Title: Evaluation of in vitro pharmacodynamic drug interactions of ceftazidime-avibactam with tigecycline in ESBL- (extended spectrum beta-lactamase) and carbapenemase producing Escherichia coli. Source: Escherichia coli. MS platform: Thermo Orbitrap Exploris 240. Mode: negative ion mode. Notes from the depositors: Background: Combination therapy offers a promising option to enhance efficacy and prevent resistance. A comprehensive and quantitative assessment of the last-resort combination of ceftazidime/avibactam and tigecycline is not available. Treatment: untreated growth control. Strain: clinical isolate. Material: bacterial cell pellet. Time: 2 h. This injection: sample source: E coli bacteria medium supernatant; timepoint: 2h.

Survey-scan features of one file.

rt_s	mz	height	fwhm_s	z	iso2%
676	613.1601	5.9e5	5	1	8
676	272.0890	5.8e5	6	1	-
676	155.0019	5.3e5	8	1	5
676	635.1421	4.8e5	6	1	8
676	288.0663	1.8e5	6	1	14
676	133.0144	1.8e5	7	-	-
676	675.1212	1.7e5	8	1	-
676	325.9912	1.6e5	4	-	-
676	179.0383	1.6e5	34	-	-
676	76.5199	1.6e5	6	-	-
676	404.0451	7.2e4	8	-	-
676	653.1392	6.6e5	5	1	-
676	344.0328	4.6e5	9	-	-
676	187.0250	1.3e5	5	-	-
677	245.1144	3.5e5	6	1	-
677	347.0531	1.1e5	7	-	-
677	366.0148	6.8e4	13	-	-
678	306.0587	7.9e4	7	-	-
678	156.9910	5.3e5	13	-	-
679	428.0594	2.1e5	10	-	-
680	160.9116	2.7e5	5	-	-
681	167.8778	7.7e5	6	-	-
681	169.8774	7.5e5	5	-	-
681	160.0825	6.3e5	4	-	-
681	158.9120	2.9e5	4	-	-
681	169.8749	2.4e5	5	-	-
681	171.8745	2.2e5	5	-	-
681	123.9022	1.6e5	61	-	-
681	208.9348	1.6e5	6	-	-
681	272.8833	1.4e5	6	-	-
681	110.9854	1.1e5	12	-	-
681	235.9537	9.6e4	6	-	-
681	78.9591	8.5e4	14	-	-
681	250.9817	8.2e4	6	-	-
681	313.9312	7.7e4	4	-	-
681	210.9318	7.6e4	6	-	-
682	146.9661	9.1e5	6	-	-
682	278.0008	7.4e4	7	-	-
682	125.9005	7.3e4	14	-	-
682	245.0601	7.0e4	6	-	-
